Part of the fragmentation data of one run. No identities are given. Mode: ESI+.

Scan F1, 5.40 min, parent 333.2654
168.032 | 15; 183.175 | 10;
207.986 | 11; 215.179 | 15;
216.123 | 14; 230.113 | 9;
240.232 | 100; 249.127 | 16;
250.155 | 10; 259.030 | 5;
271.125 | 8; 277.183 | 12;
280.913 | 9; 286.276 | 8;
302.074 | 16; 303.180 | 13;
331.220 | 23

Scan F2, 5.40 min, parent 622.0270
175.037 | 13; 177.113 | 15;
185.073 | 10; 264.059 | 19;
293.037 | 12; 321.116 | 12;
337.095 | 14; 351.963 | 10;
371.011 | 10; 371.157 | 13;
377.199 | 22; 409.165 | 36;
411.177 | 16; 415.979 | 14;
451.077 | 10; 458.106 | 11;
461.114 | 12; 476.063 | 16;
484.792 | 13; 501.121 | 10;
504.165 | 11; 525.998 | 10;
526.986 | 10; 540.004 | 27;
547.248 | 12; 551.099 | 11;
587.044 | 20; 622.031 | 100

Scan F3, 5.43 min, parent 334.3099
183.171 | 21; 204.078 | 20;
217.117 | 17; 220.922 | 7;
226.859 | 15; 230.113 | 11;
240.231 | 100; 251.162 | 15;
253.062 | 4; 253.192 | 10;
254.035 | 13; 271.204 | 11;
272.187 | 12; 287.197 | 11;
306.999 | 8; 317.081 | 21;
334.315 | 62

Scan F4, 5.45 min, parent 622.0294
193.104 | 7; 203.118 | 18;
208.897 | 6; 294.994 | 6;
297.082 | 9; 337.105 | 10;
343.190 | 8; 359.030 | 6;
371.228 | 5; 391.084 | 7;
409.163 | 13; 438.770 | 6;
450.838 | 9; 455.057 | 6;
470.933 | 6; 477.989 | 13;
494.127 | 6; 497.245 | 6;
508.276 | 6; 540.020 | 14;
541.004 | 9; 557.044 | 7;
558.059 | 6; 573.355 | 6;
584.991 | 6; 603.515 | 6;
619.373 | 9; 622.033 | 100

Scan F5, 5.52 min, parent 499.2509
226.098 | 5; 236.131 | 6;
237.091 | 7; 241.105 | 7;
242.106 | 10; 269.210 | 4;
278.078 | 7; 294.925 | 5;
299.045 | 7; 315.144 | 5;
339.169 | 15; 340.169 | 5;
342.910 | 5; 355.180 | 5;
372.970 | 5; 380.070 | 11;
383.036 | 9; 393.204 | 6;
396.151 | 8; 404.726 | 6;
406.146 | 5; 419.361 | 7;
445.076 | 5; 470.046 | 3;
480.252 | 2; 497.144 | 5;
499.251 | 100

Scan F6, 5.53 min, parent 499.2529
200.935 | 7; 202.106 | 9;
247.028 | 10; 248.194 | 8;
255.100 | 10; 257.103 | 10;
264.092 | 9; 272.012 | 12;
294.931 | 8; 302.133 | 8;
320.770 | 10; 325.127 | 7;
327.225 | 7; 339.169 | 9;
341.175 | 10; 349.029 | 11;
353.128 | 7; 356.021 | 10;
373.785 | 9; 383.942 | 10;
399.189 | 10; 437.117 | 8;
440.302 | 11; 476.860 | 11;
496.305 | 13; 496.335 | 12;
497.263 | 11; 499.248 | 100

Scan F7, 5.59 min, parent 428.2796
191.146 | 13; 195.056 | 10;
201.082 | 15; 206.157 | 12;
227.068 | 12; 229.079 | 9;
230.156 | 10; 241.124 | 13;
262.084 | 14; 264.200 | 14;
269.113 | 9; 294.112 | 14;
297.216 | 17; 300.080 | 12;
303.794 | 11; 304.058 | 8;
311.208 | 10; 313.004 | 10;
337.207 | 11; 353.249 | 100;
354.250 | 46; 382.768 | 12;
384.314 | 10; 386.126 | 9;
387.232 | 17; 388.232 | 10;
426.357 | 12; 428.278 | 8

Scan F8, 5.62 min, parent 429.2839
197.103 | 7; 215.999 | 6;
229.036 | 6; 229.061 | 9;
236.124 | 9; 237.126 | 19;
262.967 | 5; 272.938 | 5;
277.169 | 8; 286.934 | 5;
295.195 | 5; 307.166 | 7;
310.054 | 7; 311.115 | 6;
316.953 | 12; 317.167 | 9;
334.764 | 6; 340.037 | 7;
347.041 | 13; 353.246 | 9;
354.254 | 5; 362.096 | 7;
372.856 | 7; 378.885 | 5;
386.015 | 5; 387.249 | 6;
391.187 | 13; 429.281 | 100

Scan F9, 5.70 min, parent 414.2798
181.099 | 9; 183.090 | 9;
190.889 | 4; 207.003 | 4;
214.097 | 9; 220.033 | 9;
222.102 | 5; 228.045 | 5;
233.086 | 7; 234.880 | 4;
236.011 | 5; 237.127 | 85;
238.132 | 20; 269.126 | 6;
310.099 | 5; 315.174 | 100;
316.176 | 27; 319.147 | 6;
329.202 | 4; 337.204 | 5;
341.251 | 5; 341.993 | 6;
354.071 | 5; 356.194 | 4;
375.189 | 4; 383.145 | 5;
396.226 | 5; 412.276 | 6

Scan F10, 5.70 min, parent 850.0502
189.094 | 12; 215.018 | 9;
217.046 | 13; 217.077 | 9;
225.182 | 7; 237.165 | 8;
263.068 | 7; 363.992 | 8;
410.185 | 9; 429.136 | 8;
473.040 | 7; 493.262 | 7;
503.880 | 11; 560.562 | 7;
579.136 | 8; 625.087 | 10;
656.586 | 8; 680.730 | 8;
716.965 | 7; 729.512 | 9;
743.017 | 7; 745.051 | 7;
753.036 | 7; 773.056 | 7;
807.999 | 100; 808.263 | 9;
809.013 | 19; 811.953 | 9

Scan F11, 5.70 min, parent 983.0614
310.210 | 7; 374.820 | 10;
402.129 | 9; 411.055 | 11;
424.292 | 7; 425.171 | 7;
447.056 | 7; 467.124 | 8;
552.109 | 7; 571.641 | 9;
583.228 | 10; 637.014 | 7;
642.050 | 8; 665.958 | 7;
691.306 | 10; 692.859 | 10;
714.952 | 9; 742.918 | 7;
745.129 | 7; 770.996 | 8;
821.176 | 8; 842.908 | 7;
846.029 | 10; 877.207 | 7;
922.005 | 100; 923.015 | 22;
924.015 | 10; 925.064 | 8

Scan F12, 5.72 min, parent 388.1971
175.016 | 100; 176.026 | 7;
181.026 | 4; 209.135 | 2;
227.045 | 9; 231.079 | 20;
253.009 | 3; 275.068 | 22;
291.211 | 6; 331.131 | 55;
332.135 | 8; 333.139 | 3;
333.165 | 2

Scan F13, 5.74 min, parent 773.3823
199.093 | 11; 265.163 | 19;
331.131 | 100; 332.135 | 41;
345.019 | 11; 383.255 | 11;
387.197 | 63; 388.133 | 12;
388.195 | 22; 409.170 | 43;
411.178 | 25; 421.226 | 10;
424.007 | 11; 453.126 | 10;
453.671 | 19; 484.811 | 12;
523.075 | 25; 561.008 | 19;
579.219 | 11; 586.248 | 10;
608.210 | 12; 612.081 | 10;
618.996 | 10; 620.008 | 15;
635.195 | 12; 642.192 | 11;
672.679 | 14; 733.747 | 13

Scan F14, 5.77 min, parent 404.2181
175.019 | 52; 177.085 | 11;
187.018 | 11; 201.084 | 10;
214.009 | 11; 214.975 | 9;
227.048 | 8; 231.078 | 20;
239.083 | 10; 241.015 | 12;
255.098 | 13; 259.129 | 20;
262.037 | 10; 275.068 | 13;
275.122 | 11; 303.155 | 13;
306.236 | 16; 321.124 | 21;
324.198 | 8; 331.130 | 100;
332.122 | 8; 333.139 | 9;
343.226 | 11; 353.264 | 9;
358.200 | 9; 387.210 | 9;
388.221 | 10; 401.273 | 10

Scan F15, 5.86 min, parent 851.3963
177.109 | 2; 183.119 | 4;
219.015 | 2; 289.135 | 2;
356.926 | 2; 437.192 | 100;
438.109 | 2; 438.200 | 33;
438.525 | 2; 439.198 | 4;
441.042 | 2; 466.061 | 2;
468.209 | 2; 548.513 | 3;
563.357 | 4; 576.922 | 3;
594.239 | 3; 606.911 | 3;
620.595 | 2; 632.070 | 2;
667.694 | 2; 795.240 | 3;
806.206 | 3; 808.001 | 31;
809.023 | 3

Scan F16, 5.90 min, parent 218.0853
195.775 | 100

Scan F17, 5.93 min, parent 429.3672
178.067 | 19; 193.118 | 20;
209.096 | 16; 209.126 | 14;
214.991 | 11; 218.911 | 14;
224.053 | 6; 239.122 | 8;
259.988 | 19; 273.163 | 19;
274.946 | 18; 288.100 | 15;
288.903 | 13; 298.184 | 26;
301.080 | 17; 307.951 | 12;
326.300 | 6; 326.903 | 12;
350.262 | 14; 353.854 | 9;
367.017 | 17; 370.295 | 28;
371.301 | 13; 372.223 | 15;
375.182 | 15; 377.199 | 19;
395.239 | 13; 429.370 | 100

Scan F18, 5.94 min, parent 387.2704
180.084 | 6; 185.092 | 5;
196.085 | 11; 209.102 | 7;
218.084 | 5; 218.190 | 6;
221.190 | 5; 237.162 | 3;
256.094 | 5; 259.128 | 5;
264.970 | 8; 265.156 | 21;
283.191 | 6; 287.162 | 4;
303.099 | 7; 305.285 | 7;
329.024 | 6; 330.046 | 6;
334.039 | 8; 336.869 | 6;
343.171 | 12; 343.202 | 12;
369.334 | 5; 369.391 | 5;
371.001 | 6; 385.192 | 8;
385.281 | 7; 387.269 | 100

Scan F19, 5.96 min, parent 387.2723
174.916 | 9; 175.021 | 8;
180.092 | 8; 229.094 | 10;
265.158 | 13; 267.061 | 7;
267.162 | 8; 273.915 | 8;
279.098 | 7; 290.941 | 4;
309.097 | 6; 316.043 | 9;
324.330 | 8; 328.144 | 5;
343.161 | 15; 344.169 | 9;
344.198 | 8; 347.149 | 8;
354.114 | 5; 370.296 | 3;
385.251 | 10; 385.335 | 8;
387.272 | 100

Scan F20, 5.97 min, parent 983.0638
269.176 | 10; 283.120 | 7;
299.200 | 6; 394.143 | 6;
413.280 | 7; 435.924 | 8;
457.091 | 10; 477.147 | 7;
509.698 | 6; 551.028 | 7;
566.953 | 6; 601.297 | 8;
634.792 | 6; 639.281 | 6;
652.785 | 9; 657.814 | 8;
778.823 | 6; 782.911 | 7;
816.824 | 6; 853.958 | 9;
861.169 | 7; 861.898 | 6;
864.390 | 6; 868.136 | 5;
922.008 | 100; 922.102 | 6;
922.996 | 11; 963.181 | 6

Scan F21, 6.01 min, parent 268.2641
169.993 | 6; 183.184 | 9;
191.141 | 7; 193.190 | 9;
219.061 | 9; 231.116 | 5;
233.047 | 9; 236.040 | 5;
268.261 | 100

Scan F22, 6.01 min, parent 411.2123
177.090 | 10; 179.085 | 11;
180.091 | 11; 188.079 | 4;
209.099 | 4; 213.127 | 11;
220.068 | 6; 221.051 | 5;
222.107 | 6; 237.127 | 100;
238.132 | 7; 241.833 | 5;
281.211 | 6; 299.306 | 7;
309.113 | 5; 315.174 | 34;
325.949 | 4; 326.266 | 4;
327.251 | 4; 337.208 | 4;
349.199 | 4; 357.224 | 5;
358.156 | 5; 391.134 | 5;
392.068 | 4; 393.073 | 4;
409.158 | 5; 411.206 | 9

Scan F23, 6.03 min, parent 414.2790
195.082 | 3; 209.131 | 4;
210.137 | 3; 237.127 | 100;
238.130 | 13; 315.173 | 48;
316.179 | 14; 359.239 | 2

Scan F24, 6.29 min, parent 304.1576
162.069 | 27; 171.075 | 27;
173.080 | 17; 175.120 | 10;
180.080 | 26; 187.113 | 15;
189.081 | 36; 191.144 | 47;
197.128 | 20; 201.169 | 13;
207.221 | 17; 210.222 | 22;
219.139 | 12; 225.091 | 20;
227.107 | 10; 238.112 | 24;
241.158 | 10; 241.237 | 17;
245.121 | 16; 257.128 | 14;
266.138 | 20; 267.098 | 13;
269.154 | 100; 274.714 | 14;
286.083 | 14; 302.057 | 15;
302.284 | 32; 304.157 | 37

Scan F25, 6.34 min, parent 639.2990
177.093 | 3; 187.109 | 3;
199.170 | 4; 284.179 | 4;
293.058 | 3; 302.111 | 3;
313.130 | 4; 325.139 | 4;
331.192 | 3; 347.125 | 3;
362.203 | 3; 382.235 | 3;
393.129 | 3; 399.160 | 4;
408.164 | 4; 425.093 | 3;
433.125 | 3; 449.147 | 5;
461.060 | 4; 475.209 | 7;
476.211 | 3; 503.869 | 3;
542.313 | 3; 559.195 | 4;
578.780 | 3; 592.989 | 3;
637.382 | 4; 639.298 | 100

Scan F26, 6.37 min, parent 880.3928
180.110 | 10; 285.267 | 5;
297.230 | 6; 298.111 | 6;
302.188 | 8; 377.225 | 6;
384.870 | 5; 427.206 | 6;
464.985 | 5; 518.919 | 5;
519.332 | 5; 535.824 | 5;
592.081 | 5; 597.678 | 10;
635.315 | 6; 654.350 | 6;
686.224 | 7; 697.332 | 7;
720.814 | 6; 756.698 | 5;
760.346 | 14; 761.369 | 14;
820.380 | 23; 821.353 | 7;
821.386 | 9; 822.378 | 6;
834.006 | 5; 880.388 | 100

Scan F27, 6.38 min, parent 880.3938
258.992 | 7; 327.195 | 5;
367.822 | 9; 390.173 | 5;
408.182 | 7; 479.039 | 5;
490.009 | 5; 503.254 | 6;
513.188 | 6; 525.181 | 6;
554.271 | 7; 560.226 | 7;
626.389 | 6; 630.216 | 5;
644.463 | 8; 652.676 | 5;
665.029 | 5; 700.319 | 4;
702.651 | 6; 719.337 | 4;
760.339 | 7; 764.395 | 6;
807.994 | 9; 820.358 | 21;
821.371 | 12; 821.485 | 6;
822.375 | 10; 880.391 | 100

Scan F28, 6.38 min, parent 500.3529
171.068 | 8; 210.012 | 7;
213.123 | 7; 223.111 | 8;
225.086 | 9; 227.085 | 9;
251.152 | 8; 253.116 | 11;
257.042 | 5; 265.121 | 8;
267.135 | 19; 267.181 | 5;
268.090 | 5; 268.143 | 9;
270.852 | 8; 279.153 | 6;
292.121 | 11; 297.186 | 6;
323.197 | 13; 331.035 | 5;
333.191 | 10; 345.190 | 15;
350.189 | 7; 401.246 | 100;
402.246 | 33; 420.305 | 6;
429.312 | 7; 480.095 | 7

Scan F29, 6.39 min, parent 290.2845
168.996 | 12; 172.082 | 10;
190.045 | 13; 192.957 | 9;
197.787 | 6; 198.221 | 76;
199.197 | 5; 210.203 | 5;
213.177 | 8; 219.022 | 13;
220.870 | 7; 229.193 | 5;
233.161 | 9; 234.164 | 13;
249.180 | 6; 250.194 | 10;
257.032 | 7; 261.122 | 9;
290.282 | 100

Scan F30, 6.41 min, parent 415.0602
170.996 | 9; 173.033 | 16;
188.061 | 24; 189.128 | 12;
202.033 | 17; 202.068 | 34;
230.064 | 100; 231.068 | 14;
233.061 | 10; 233.198 | 9;
237.154 | 9; 247.039 | 7;
248.075 | 48; 248.109 | 11;
249.107 | 7; 250.040 | 11;
250.063 | 10; 267.174 | 13;
280.087 | 9; 317.295 | 10;
328.908 | 9; 334.928 | 9;
343.168 | 7; 387.251 | 8;
393.207 | 7; 400.204 | 6;
413.259 | 7; 413.347 | 6

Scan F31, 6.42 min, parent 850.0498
233.020 | 6; 305.161 | 8;
327.225 | 10; 339.000 | 7;
368.344 | 9; 371.174 | 8;
395.275 | 6; 400.181 | 7;
411.204 | 6; 453.310 | 11;
454.830 | 8; 471.276 | 10;
501.029 | 8; 511.002 | 13;
530.750 | 6; 550.158 | 7;
553.376 | 7; 573.256 | 6;
622.393 | 9; 681.041 | 9;
706.059 | 10; 734.324 | 7;
773.091 | 7; 780.962 | 7;
791.245 | 9; 808.008 | 100;
808.995 | 30; 847.485 | 7

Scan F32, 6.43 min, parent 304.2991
175.157 | 5; 187.236 | 6;
191.083 | 7; 191.132 | 7;
203.864 | 6; 205.146 | 7;
209.044 | 4; 212.238 | 100;
213.240 | 35; 214.242 | 2;
214.269 | 3; 220.171 | 31;
221.172 | 14; 223.213 | 5;
241.235 | 6; 245.097 | 5;
249.175 | 2; 261.200 | 6;
267.182 | 4; 279.114 | 7;
279.143 | 4; 287.222 | 5;
288.270 | 4; 302.246 | 17;
304.301 | 50

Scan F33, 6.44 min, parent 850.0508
212.847 | 13; 247.071 | 11;
253.244 | 11; 272.082 | 13;
327.291 | 26; 328.292 | 11;
353.219 | 9; 387.932 | 14;
415.312 | 23; 442.846 | 11;
452.368 | 11; 474.119 | 13;
509.152 | 11; 509.996 | 10;
513.269 | 12; 535.228 | 16;
558.213 | 11; 600.668 | 9;
610.172 | 9; 633.286 | 10;
660.857 | 10; 702.385 | 11;
711.958 | 9; 714.945 | 10;
731.321 | 10; 790.991 | 10;
807.997 | 100; 809.018 | 18

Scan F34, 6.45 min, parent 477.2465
168.000 | 2; 189.078 | 2;
202.081 | 2; 207.949 | 3;
209.159 | 3; 258.022 | 2;
266.940 | 3; 297.120 | 2;
299.080 | 5; 307.220 | 2;
313.185 | 3; 324.724 | 2;
331.193 | 2; 359.960 | 2;
362.786 | 3; 375.050 | 4;
384.101 | 3; 395.175 | 3;
397.182 | 34; 398.182 | 14;
399.204 | 2; 401.050 | 4;
422.888 | 2; 430.256 | 2;
432.217 | 2; 434.975 | 3;
441.102 | 2; 477.247 | 100

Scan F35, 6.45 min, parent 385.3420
170.856 | 10; 224.064 | 24;
226.050 | 10; 247.154 | 13;
251.031 | 13; 259.060 | 14;
260.069 | 12; 264.987 | 13;
271.153 | 11; 276.240 | 5;
284.199 | 12; 285.207 | 10;
286.066 | 11; 287.022 | 12;
301.230 | 13; 312.981 | 9;
314.188 | 6; 327.315 | 16;
340.217 | 10; 345.194 | 8;
366.303 | 9; 382.306 | 6;
383.252 | 12; 383.303 | 100

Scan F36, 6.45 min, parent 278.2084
195.090 | 12; 207.171 | 6;
224.128 | 100; 225.134 | 6;
240.983 | 3

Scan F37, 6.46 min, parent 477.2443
187.011 | 3; 207.944 | 2;
211.131 | 2; 219.061 | 2;
223.102 | 2; 225.088 | 2;
238.933 | 2; 264.110 | 2;
272.166 | 3; 281.051 | 3;
310.047 | 1; 312.163 | 2;
341.177 | 1; 345.017 | 3;
357.258 | 2; 368.159 | 3;
377.242 | 1; 395.843 | 2;
397.182 | 30; 398.190 | 4;
410.128 | 1; 421.226 | 3;
431.204 | 1; 431.231 | 3;
443.186 | 2; 445.015 | 3;
460.146 | 2; 477.245 | 100

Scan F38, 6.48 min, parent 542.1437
193.106 | 8; 198.976 | 15;
209.131 | 12; 237.157 | 10;
240.022 | 6; 248.917 | 6;
293.075 | 47; 294.084 | 6;
301.089 | 8; 322.148 | 6;
335.198 | 6; 355.041 | 6;
358.919 | 11; 367.455 | 7;
375.154 | 100; 376.156 | 30;
376.194 | 8; 377.137 | 10;
390.220 | 7; 414.158 | 8;
444.207 | 8; 459.238 | 9;
482.232 | 6; 504.313 | 7;
509.341 | 8; 539.190 | 11;
539.326 | 7; 540.193 | 11

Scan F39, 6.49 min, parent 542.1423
181.113 | 6; 191.074 | 9;
217.076 | 5; 219.980 | 6;
231.105 | 5; 245.111 | 14;
267.167 | 6; 293.079 | 45;
295.078 | 5; 296.080 | 5;
296.199 | 9; 329.196 | 6;
337.048 | 7; 341.172 | 7;
375.156 | 100; 376.153 | 24;
377.149 | 9; 377.176 | 7;
393.161 | 8; 399.176 | 7;
403.122 | 6; 415.168 | 6;
416.138 | 6; 419.259 | 5;
423.960 | 7; 524.955 | 5;
525.633 | 5; 539.172 | 7

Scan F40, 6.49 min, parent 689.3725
196.088 | 8; 261.132 | 4;
273.145 | 7; 293.230 | 10;
313.136 | 6; 337.074 | 5;
340.223 | 5; 342.145 | 6;
347.198 | 5; 347.952 | 7;
351.192 | 5; 354.157 | 5;
367.018 | 6; 369.208 | 4;
374.138 | 6; 391.189 | 8;
393.167 | 8; 421.167 | 6;
481.226 | 5; 535.275 | 6;
572.917 | 6; 584.964 | 5;
594.048 | 5; 617.258 | 5;
637.391 | 8; 649.303 | 5;
681.964 | 7; 689.376 | 100

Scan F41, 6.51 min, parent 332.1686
194.026 | 100; 195.031 | 10;
203.175 | 9; 207.993 | 10;
215.140 | 5; 243.206 | 11;
249.135 | 10; 250.092 | 30;
252.086 | 10; 268.260 | 14;
271.180 | 12; 272.885 | 8;
272.925 | 13; 289.204 | 8;
302.220 | 7; 313.205 | 6;
315.201 | 7; 318.135 | 11;
321.193 | 5

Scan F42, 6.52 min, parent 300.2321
173.129 | 16; 174.032 | 12;
175.108 | 8; 186.127 | 11;
186.829 | 6; 196.124 | 11;
198.216 | 8; 199.106 | 11;
199.144 | 9; 201.165 | 8;
211.147 | 8; 212.240 | 27;
213.163 | 16; 223.083 | 12;
223.144 | 14; 239.167 | 13;
240.181 | 9; 241.155 | 14;
243.092 | 7; 254.284 | 21;
255.215 | 8; 257.239 | 7;
259.160 | 9; 262.062 | 14;
268.265 | 11; 273.771 | 10;
281.910 | 9; 300.234 | 100

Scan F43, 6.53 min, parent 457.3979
189.042 | 1; 208.105 | 1;
211.134 | 1; 217.157 | 1;
218.165 | 1; 229.139 | 2;
247.243 | 3; 282.273 | 3;
300.291 | 2; 308.309 | 2;
334.313 | 2; 335.317 | 2;
336.322 | 4; 337.327 | 2;
354.343 | 5; 376.109 | 1;
377.195 | 2; 380.314 | 33;
380.386 | 2; 381.316 | 12;
398.323 | 51; 399.325 | 16;
400.335 | 2; 415.116 | 1;
439.397 | 2; 457.398 | 100

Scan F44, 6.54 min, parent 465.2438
173.137 | 2; 177.089 | 1;
191.143 | 2; 204.171 | 1;
235.137 | 1; 236.938 | 1;
242.073 | 1; 243.071 | 1;
250.965 | 1; 270.115 | 1;
280.192 | 1; 294.691 | 1;
296.170 | 1; 309.160 | 1;
325.172 | 1; 364.949 | 1;
367.262 | 20; 368.266 | 5;
373.167 | 1; 381.200 | 1;
390.030 | 1; 411.007 | 1;
412.001 | 1; 413.216 | 1;
429.034 | 1; 440.048 | 1;
465.243 | 100

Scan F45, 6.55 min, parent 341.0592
165.080 | 18; 167.086 | 14;
168.094 | 15; 178.078 | 20;
179.094 | 23; 194.074 | 20;
195.079 | 24; 219.104 | 16;
223.077 | 100; 233.058 | 40;
237.114 | 14; 251.072 | 44;
252.068 | 11; 253.145 | 13;
258.235 | 17; 263.072 | 12;
265.150 | 14; 284.059 | 10;
284.143 | 12; 292.024 | 11;
292.913 | 7; 308.294 | 13;
327.071 | 14

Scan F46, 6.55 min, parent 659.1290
213.055 | 11; 251.070 | 41;
271.917 | 8; 279.100 | 35;
280.106 | 22; 294.816 | 9;
319.081 | 23; 321.074 | 33;
322.070 | 8; 323.204 | 16;
336.120 | 11; 336.149 | 11;
337.112 | 12; 338.112 | 15;
339.161 | 12; 339.186 | 10;
341.062 | 100; 341.211 | 14;
342.063 | 35; 342.967 | 13;
343.051 | 23; 343.214 | 12;
359.071 | 11; 359.321 | 9;
454.269 | 9; 485.149 | 10;
536.929 | 11; 571.262 | 9

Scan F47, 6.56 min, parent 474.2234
175.034 | 8; 180.142 | 7;
183.099 | 8; 187.162 | 7;
205.081 | 7; 206.009 | 11;
208.130 | 44; 209.137 | 12;
224.067 | 8; 225.161 | 49;
226.168 | 8; 275.031 | 15;
276.014 | 100; 277.022 | 9;
278.009 | 9; 283.021 | 8;
287.102 | 7; 291.069 | 6;
293.042 | 29; 307.238 | 71;
319.198 | 11; 321.083 | 8;
343.258 | 10; 375.121 | 19;
378.129 | 8; 383.141 | 7;
392.226 | 7; 420.305 | 7

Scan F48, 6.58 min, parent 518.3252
185.134 | 4; 191.070 | 3;
191.143 | 7; 195.005 | 3;
203.141 | 7; 220.983 | 3;
221.162 | 4; 222.001 | 3;
224.118 | 3; 225.097 | 3;
227.139 | 3; 229.107 | 3;
255.122 | 3; 255.138 | 4;
269.050 | 4; 297.180 | 12;
298.186 | 3; 311.226 | 3;
314.023 | 3; 325.271 | 8;
331.114 | 3; 333.169 | 3;
343.223 | 3; 353.247 | 100;
354.251 | 35; 355.254 | 4;
384.925 | 3; 393.212 | 3

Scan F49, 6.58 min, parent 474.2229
202.131 | 15; 208.132 | 100;
210.159 | 11; 211.135 | 11;
225.162 | 48; 235.079 | 11;
250.048 | 10; 252.991 | 10;
255.026 | 12; 267.151 | 18;
275.027 | 40; 276.013 | 83;
277.016 | 15; 278.114 | 16;
283.043 | 17; 299.049 | 16;
304.174 | 12; 307.047 | 11;
307.087 | 13; 307.239 | 83;
310.177 | 17; 347.124 | 31;
364.185 | 12; 375.111 | 25;
418.212 | 11; 419.282 | 14;
458.030 | 13; 472.436 | 17

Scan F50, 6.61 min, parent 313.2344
184.092 | 13; 189.053 | 11;
191.146 | 9; 223.119 | 14;
225.128 | 15; 228.151 | 6;
231.057 | 12; 254.163 | 15;
257.003 | 11; 262.224 | 7;
266.072 | 12; 266.280 | 10;
267.086 | 19; 268.264 | 11;
289.807 | 11; 295.087 | 100;
296.090 | 27; 313.231 | 59

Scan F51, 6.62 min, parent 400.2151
184.041 | 62; 200.136 | 27;
228.067 | 45; 239.030 | 43;
246.912 | 34; 259.031 | 24;
259.134 | 45; 266.878 | 44;
283.197 | 100; 296.288 | 63;
296.983 | 50; 302.204 | 47;
303.213 | 48; 313.130 | 45;
318.199 | 66; 319.211 | 48;
320.249 | 50; 341.224 | 51;
380.326 | 81; 381.311 | 61;
383.219 | 39; 384.185 | 18;
398.264 | 66; 398.293 | 45

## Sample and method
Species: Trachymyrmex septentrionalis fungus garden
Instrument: maXis
Method: C18 reversed phase, ESI, maXis Q-TOF
Material: fungus garden
Extract: dichloromethane/methanol
Study: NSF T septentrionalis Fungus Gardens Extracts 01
